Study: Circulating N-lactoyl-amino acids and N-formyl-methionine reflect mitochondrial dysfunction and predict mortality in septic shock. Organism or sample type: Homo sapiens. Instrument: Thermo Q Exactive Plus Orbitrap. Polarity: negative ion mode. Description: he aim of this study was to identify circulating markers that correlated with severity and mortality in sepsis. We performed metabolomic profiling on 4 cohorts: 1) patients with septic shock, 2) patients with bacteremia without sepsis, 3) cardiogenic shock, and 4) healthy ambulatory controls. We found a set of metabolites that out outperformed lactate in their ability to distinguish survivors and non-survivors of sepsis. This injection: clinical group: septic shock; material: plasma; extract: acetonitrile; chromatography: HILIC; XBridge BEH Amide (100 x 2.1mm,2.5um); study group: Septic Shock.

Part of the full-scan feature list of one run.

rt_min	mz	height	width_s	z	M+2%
6.23	673.029	3.2e5	8	-	-
6.23	967.966	3.0e5	9	-	-
6.23	628.478	2.9e5	9	-	-
6.23	950.927	2.8e5	15	-	-
6.23	73.002	2.6e5	9	-	-
6.23	587.476	2.5e5	15	-	-
6.23	815.944	2.2e5	9	-	-
6.25	545.973	5.2e5	21	-	-
6.25	413.171	4.8e5	6	-	-
6.25	81.991	3.3e5	30	-	-
6.27	450.980	8.5e5	23	-	-
6.27	368.977	8.1e5	6	-	-
6.27	286.974	6.8e5	5	-	-
6.27	100.986	5.6e5	6	-	-
6.27	598.955	4.6e5	17	-	-
6.27	74.024	1.0e5	17	-	-
6.29	119.035	1.0e6	12	-	-
6.29	94.981	9.0e5	17	-	-
6.29	204.971	8.2e5	5	-	-
6.29	107.046	7.5e5	5	-	-
6.29	193.036	6.5e5	3	-	-
6.29	359.120	5.6e5	5	-	-
6.29	261.059	5.5e5	5	-	-
6.29	191.020	4.3e5	3	-	-
6.29	164.978	3.3e5	14	-	-
6.29	168.078	3.2e5	8	-	-
6.29	343.062	2.7e5	3	-	-
6.29	118.051	2.4e5	14	-	-
6.29	125.025	2.4e5	5	-	-
6.29	104.036	2.3e5	16	-	-
6.29	84.009	1.8e5	3	-	-
6.29	325.125	1.8e5	5	-	-
6.29	182.989	1.6e5	16	-	-
6.29	167.044	1.5e5	12	-	-
6.29	287.109	1.5e5	3	-	-
6.31	147.030	8.3e5	4	1	-
6.31	129.019	8.2e5	6	-	-
6.31	515.098	7.9e5	4	1	-
6.31	131.046	6.9e5	6	-	-
6.31	87.009	6.5e5	7	-	-
6.31	581.045	6.4e5	6	1	15
6.31	165.041	6.1e5	16	-	-
6.31	88.041	2.4e5	24	-	-
6.31	127.052	2.1e5	9	-	-
6.31	71.014	1.8e5	17	-	-
6.31	111.009	1.7e5	9	-	-
6.31	128.035	1.7e5	12	-	-
6.31	348.999	1.7e5	11	-	-
6.31	158.939	1.4e5	5	-	-
6.31	177.041	1.2e5	7	-	-
6.31	159.030	1.2e5	5	-	-
6.31	293.176	1.1e5	12	-	-
6.31	129.056	1.0e5	23	-	-
6.31	97.030	9.3e4	5	-	-
6.31	110.072	7.4e4	8	-	-
6.31	149.045	7.3e4	13	-	-
6.31	487.178	6.2e4	7	-	-
6.31	152.047	5.6e4	11	-	-
6.33	146.046	8.1e5	6	-	-
6.33	132.030	6.2e5	7	-	-
6.33	671.077	6.0e5	5	-	-
6.33	115.004	5.5e5	6	-	-
6.33	166.015	5.5e5	5	-	-
6.33	693.059	5.5e5	5	-	-
6.33	112.040	4.6e5	5	-	-
6.33	240.001	4.2e5	5	-	-
6.33	395.056	3.2e5	5	1	-
6.33	261.073	2.9e5	5	-	-
6.33	166.984	2.7e5	9	-	-
6.33	117.017	2.6e5	7	-	-
6.33	431.023	2.6e5	5	-	-
6.33	122.025	2.5e5	5	-	-
6.33	351.009	2.4e5	5	-	-
6.33	149.009	1.8e5	5	-	-
6.33	539.034	1.8e5	6	-	-
6.33	457.031	1.7e5	6	-	-
6.33	78.265	1.7e5	5	-	-
6.33	201.026	1.6e5	7	-	-
6.33	190.036	1.6e5	4	-	-
6.33	190.018	1.5e5	4	-	-
6.33	733.052	1.4e5	5	-	-
6.33	247.094	1.3e5	6	-	-
6.33	174.041	1.2e5	5	-	-
6.33	109.041	1.0e5	24	-	-
6.33	102.056	1.0e5	7	-	-
6.33	312.823	1.0e5	24	-	-
6.33	126.017	1.0e5	286	-	-
6.33	160.061	9.8e4	6	-	-
6.33	377.086	8.5e4	6	-	-
6.33	227.005	8.3e4	14	-	-
6.33	268.055	7.9e4	5	-	-
6.33	114.936	7.1e4	17	-	-
6.33	357.030	6.9e4	5	-	-
6.33	138.037	6.1e4	6	-	-
6.33	562.995	5.4e4	5	-	-
6.33	644.998	5.3e4	8	-	-
6.33	105.047	5.1e4	23	-	-
6.33	126.020	4.2e4	22	-	-
6.33	348.007	3.9e4	17	-	-
6.35	91.030	1.8e5	7	-	-
6.35	605.006	1.1e5	8	-	-
6.35	163.025	8.3e4	11	-	-
6.35	140.963	7.1e4	7	-	-
6.36	191.056	1.2e5	14	-	-
6.36	166.044	4.4e4	10	-	-
6.36	391.123	4.4e4	5	-	-
6.38	83.025	7.3e5	18	-	-
6.38	182.032	3.1e5	14	-	-
6.38	396.115	2.1e5	5	-	-
6.38	80.012	1.3e5	16	-	-
6.38	188.939	1.2e5	14	-	-
6.40	100.986	8.9e5	14	-	-
6.40	270.943	2.2e5	10	-	-
6.40	352.946	2.2e5	10	-	-
6.40	450.980	1.8e5	10	-	-
6.40	434.949	1.7e5	10	-	-
6.40	126.905	1.4e5	24	-	-
6.40	392.939	1.1e5	10	-	-
6.40	458.911	7.8e4	7	-	-
6.40	228.932	7.2e4	7	-	-
6.40	127.948	6.7e4	5	-	-
6.40	622.917	6.6e4	6	-	-
6.40	556.945	6.3e4	6	-	-
6.40	102.064	5.4e4	23	-	-
6.40	376.907	5.3e4	7	-	-
6.40	196.983	5.1e4	12	-	-
6.40	646.878	4.1e4	6	-	-
6.40	192.023	3.7e4	7	-	-
6.40	498.903	3.6e4	6	-	-
6.43	215.068	4.3e5	7	-	-
6.43	255.048	1.3e5	6	-	-
6.43	118.041	1.3e5	34	-	-
6.43	92.026	8.4e4	23	-	-
6.43	277.042	7.8e4	6	-	-
6.43	540.913	7.3e4	7	-	-
6.43	404.105	6.7e4	13	-	-
6.43	174.955	5.5e4	7	-	-
6.43	183.017	5.3e4	10	-	-
6.43	288.998	4.9e4	9	-	-
6.43	134.047	3.7e4	16	-	-
6.45	353.150	6.2e5	9	-	-
6.45	233.078	5.8e5	7	1	-
6.45	185.076	4.4e5	9	-	-
6.45	413.171	2.5e5	10	-	-
6.45	105.038	2.4e5	11	-	-
6.45	229.094	2.1e5	11	-	-
6.45	255.060	1.7e5	6	-	-
6.45	416.145	1.5e5	10	-	-
6.45	508.219	1.5e5	10	-	-
6.45	285.990	1.5e5	7	-	-
6.45	171.041	1.1e5	7	-	-
6.45	389.126	9.9e4	12	-	-
6.45	335.139	9.5e4	7	-	-
6.45	435.153	9.1e4	11	-	-
6.45	474.941	8.9e4	9	-	-
6.45	499.219	7.3e4	10	-	-
6.45	178.072	6.8e4	7	-	-
6.47	92.035	7.1e5	10	-	-
6.47	352.146	8.4e4	11	-	-
6.47	173.958	8.3e4	9	-	-
6.47	598.956	7.1e4	7	-	-
6.47	220.945	6.4e4	10	-	-
6.47	123.049	5.6e4	13	-	-
6.47	149.055	5.3e4	15	-	-
6.47	122.968	5.2e4	10	-	-
6.47	344.959	4.8e4	7	-	-
6.47	342.112	4.3e4	13	-	-
6.47	101.981	3.9e4	7	-	-
6.49	172.958	7.8e5	10	-	-
6.49	194.906	4.3e5	10	-	-
6.49	365.988	8.4e4	7	-	-
6.49	302.948	5.2e4	7	-	-
6.49	232.925	5.1e4	7	-	-
6.51	296.038	1.0e6	9	1	7
6.51	344.006	4.0e5	6	-	-
6.51	93.010	1.2e5	25	-	-
6.51	318.020	8.8e4	6	-	-
6.53	274.105	6.7e5	6	1	-
6.53	236.078	1.4e5	9	-	-
6.53	116.072	1.0e5	25	-	-
6.53	433.002	8.8e4	7	-	-
6.53	180.959	6.6e4	5	-	-
6.53	160.911	4.1e4	15	-	-
6.55	238.892	9.3e5	5	-	-
6.55	88.988	5.8e5	6	-	-
6.55	260.873	5.6e5	7	-	-
6.55	218.905	4.9e5	5	-	-
6.55	358.841	3.8e5	5	-	-
6.55	230.031	3.2e5	7	-	-
6.55	478.790	2.9e5	5	-	-
6.55	411.021	2.9e5	5	-	-
6.55	380.823	2.6e5	6	-	-
6.55	120.938	2.1e5	5	-	-
6.55	402.805	2.0e5	6	-	-
6.55	114.933	1.9e5	5	-	-
6.55	500.772	1.5e5	5	-	-
6.55	136.953	1.5e5	5	-	-
6.55	180.943	1.5e5	5	-	-
6.55	134.916	1.3e5	6	-	-
6.55	522.754	1.2e5	5	-	-
6.55	202.941	9.0e4	6	-	-
6.55	95.952	8.1e4	5	-	-
6.55	394.006	7.7e4	5	-	-
6.55	283.265	7.4e4	23	-	-
6.55	142.051	7.3e4	7	-	-
6.55	632.205	6.8e4	6	-	-
6.55	106.041	6.8e4	21	-	-
6.55	240.887	6.6e4	5	-	-
6.55	161.948	6.4e4	5	-	-
6.55	118.005	4.9e4	10	-	-
6.55	158.935	4.0e4	7	-	-
6.55	120.057	3.9e4	18	-	-
6.55	90.028	3.9e4	22	-	-
6.55	94.005	3.8e4	16	-	-
6.55	157.062	3.6e4	19	-	-
6.57	342.877	2.4e5	7	-	-
6.57	544.736	1.4e5	6	-	-
6.57	143.916	1.2e5	9	-	-
6.57	227.104	1.1e5	12	-	-
6.57	331.840	1.1e5	5	-	-
6.57	276.847	6.5e4	7	-	-
6.57	262.869	4.5e4	6	-	-
6.59	85.030	6.7e5	7	-	-
6.59	282.948	3.7e5	10	-	-
6.59	240.938	2.5e5	10	-	-
6.59	484.808	1.2e5	6	-	-
6.59	382.869	1.1e5	7	-	-
6.59	424.880	9.7e4	7	-	-
6.59	200.987	5.2e4	7	-	-
6.59	448.841	4.8e4	7	-	-
6.59	298.922	4.6e4	7	-	-
6.59	99.926	4.1e4	13	-	-
6.59	156.998	3.7e4	17	-	-
6.61	145.062	9.3e5	6	-	-
6.61	195.051	8.3e5	5	-	-
6.61	135.030	8.0e5	6	-	-
6.61	116.929	7.4e5	6	-	-
6.61	94.981	6.9e5	6	-	-
6.61	246.981	4.4e5	5	-	-
6.61	165.041	3.7e5	5	-	-
6.61	204.971	3.1e5	5	-	-
6.61	107.046	3.0e5	5	-	-
6.61	322.941	1.9e5	9	-	-
6.61	131.046	1.4e5	5	-	-
6.61	147.041	1.3e5	5	-	-
6.61	306.910	1.1e5	5	-	-
6.61	117.929	9.8e4	6	-	-
6.61	388.913	9.4e4	4	-	-
6.61	346.902	5.7e4	7	-	-
6.61	224.907	5.5e4	7	-	-
6.61	123.902	4.5e4	18	-	-
6.63	333.060	3.9e5	5	-	-
6.65	175.025	3.9e5	4	-	-
6.65	149.009	3.1e5	49	-	-
6.65	223.082	7.6e4	24	-	-
6.67	347.003	6.8e5	26	-	-
6.67	92.035	6.6e5	15	-	-
6.67	272.072	1.5e5	16	-	-
6.69	145.540	8.8e5	6	-	-
6.69	143.083	7.8e5	6	-	-
6.69	114.056	4.4e5	3	-	-
6.69	86.025	3.8e5	6	-	-
6.69	123.545	2.4e5	6	-	-
6.69	174.041	1.3e5	9	-	-
6.71	187.072	1.0e6	6	-	-
6.71	643.104	9.7e5	7	1	-
6.71	159.114	8.6e5	6	-	-
6.71	203.104	7.5e5	5	-	-
6.71	157.098	5.7e5	6	-	-
6.71	292.101	5.5e5	7	-	-
6.71	215.067	5.0e5	6	-	-
6.71	77.298	4.7e5	6	-	-
6.71	625.115	4.6e5	3	-	-
6.71	366.987	3.2e5	7	-	-
6.71	87.032	2.9e5	6	-	-
6.71	73.023	2.5e5	6	-	-
6.71	337.021	2.4e5	6	-	-
6.71	233.078	2.3e5	12	-	-
6.71	201.088	2.3e5	6	-	-
6.71	255.233	2.1e5	86	-	-
6.71	244.001	2.0e5	5	-	-
6.71	973.141	1.7e5	8	-	-
6.71	203.068	1.7e5	8	-	-
6.71	101.048	1.6e5	7	-	-
6.71	636.086	1.6e5	10	-	-
6.71	183.992	1.5e5	5	-	-
6.73	164.510	8.5e5	6	-	-
6.73	681.050	6.2e5	5	-	-
6.73	989.104	4.5e5	5	-	-
6.73	505.041	4.5e5	5	-	-
6.73	82.259	4.4e5	5	-	-
6.73	288.396	3.8e5	9	-	-
6.73	169.977	3.6e5	5	-	-
6.73	168.006	3.5e5	3	-	-
6.73	369.061	2.9e5	8	-	-
6.73	348.006	1.6e5	9	-	-
6.73	100.041	6.8e4	10	-	-
6.75	119.035	7.3e5	26	-	-
6.75	96.970	6.0e5	5	-	-
6.75	291.157	2.7e5	5	-	-
6.75	291.130	2.3e5	9	-	-
6.77	101.061	9.5e5	22	-	-
6.77	209.030	2.5e5	11	-	-
6.78	83.025	8.7e5	8	-	-
6.78	205.035	7.0e5	7	-	-
6.78	87.009	5.6e5	5	-	-
6.78	191.107	2.0e5	12	-	-
6.78	957.175	7.7e4	7	-	-
6.78	607.133	4.9e4	6	-	-
6.78	99.009	4.6e4	6	-	-
6.80	307.079	3.6e5	5	-	-
6.80	348.999	2.2e5	25	-	-
6.80	389.062	1.9e5	11	-	-
6.80	665.086	1.9e5	9	1	-
6.80	248.974	1.7e5	105	-	-
6.80	627.139	1.4e5	8	1	-
6.80	190.990	1.4e5	9	-	-
6.80	606.161	9.5e4	7	-	-
6.80	283.265	8.3e4	206	-	-
6.80	411.032	7.4e4	13	-	-
6.80	217.016	6.5e4	8	-	-
6.80	235.046	6.4e4	6	-	-
6.82	294.994	6.5e5	11	-	-
6.82	335.048	4.5e5	28	-	-
6.82	433.015	2.8e5	18	-	-
6.82	293.998	1.9e5	8	-	-
6.82	331.079	1.1e5	5	-	-
6.82	687.068	9.3e4	12	1	-
6.82	250.987	8.9e4	11	-	-
6.82	703.033	8.6e4	9	-	-
6.82	158.989	7.3e4	20	-	-
6.82	372.971	7.1e4	7	-	-
6.82	127.001	6.6e4	17	-	-
6.82	223.082	6.6e4	144	-	-
6.82	334.126	5.4e4	6	-	-
6.82	274.076	4.1e4	8	-	-
6.82	105.019	3.6e4	99	-	-
6.84	85.030	4.7e5	7	-	-
6.84	147.030	4.5e5	9	-	-
6.84	91.030	2.5e5	33	-	-
6.84	305.063	1.8e5	5	-	-
6.84	337.041	8.7e4	9	-	-
6.84	141.023	8.2e4	13	-	-
6.84	143.108	7.1e4	277	-	-
6.84	295.993	4.7e4	8	-	-
6.84	158.994	4.4e4	6	-	-
6.84	671.103	4.4e4	14	-	-
6.84	505.093	4.3e4	12	-	-
6.84	116.026	3.7e4	29	-	-
6.86	129.019	7.3e5	16	1	-
6.86	88.988	2.3e5	8	-	-
6.86	74.025	9.4e4	12	-	-
6.86	280.043	4.2e4	5	-	-
6.86	407.089	3.8e4	6	-	-
6.86	348.000	3.7e4	24	-	-
6.88	92.035	6.8e5	491	-	-
6.88	449.153	5.2e5	5	1	-
6.88	105.038	9.6e4	387	-	-
6.88	401.070	8.7e4	6	-	-
6.88	213.002	8.0e4	74	-	-
6.88	103.004	7.6e4	125	-	-
6.88	515.018	7.5e4	13	-	-
6.88	261.073	7.4e4	12	-	-
6.88	130.087	6.0e4	206	-	-
6.88	473.008	5.6e4	17	-	-
6.88	336.051	5.2e4	22	-	-
6.88	185.077	4.5e4	111	-	-
6.90	118.942	8.5e4	66	-	-
6.90	351.022	6.9e4	40	-	-
6.90	709.051	5.4e4	13	-	-
6.90	725.016	4.2e4	12	-	-
6.90	365.988	4.0e4	45	-	-
6.92	191.011	5.4e5	12	-	-
6.92	88.041	1.7e5	153	-	-
6.92	448.990	9.3e4	39	1	-
6.92	344.017	4.5e4	23	-	-
6.92	291.250	4.4e4	6	-	-
6.92	470.972	4.4e4	12	-	-
6.92	335.158	4.3e4	5	-	-
6.92	219.051	3.9e4	59	-	-
6.92	114.936	3.8e4	12	-	-
6.94	563.183	1.4e5	8	1	-
6.94	247.057	7.3e4	10	-	-
6.94	196.976	5.5e4	5	-	-
6.96	342.000	4.7e5	32	-	-
6.96	357.030	2.2e5	38	-	-
6.96	503.162	2.0e5	7	1	-
6.96	134.018	9.3e4	65	-	-
6.96	439.033	9.0e4	28	-	-
6.96	221.067	8.8e4	17	-	-
6.96	341.109	7.7e4	10	-	-
6.96	373.003	7.4e4	36	-	-
6.96	368.986	6.6e4	31	-	-
6.96	293.135	5.2e4	10	-	-
6.96	190.985	4.2e4	6	-	-
6.96	80.012	3.6e4	56	-	-
6.98	126.905	9.8e4	175	-	-
6.98	135.027	9.3e4	65	-	-
7.00	253.033	1.1e5	12	-	-
7.00	455.007	7.4e4	64	-	-
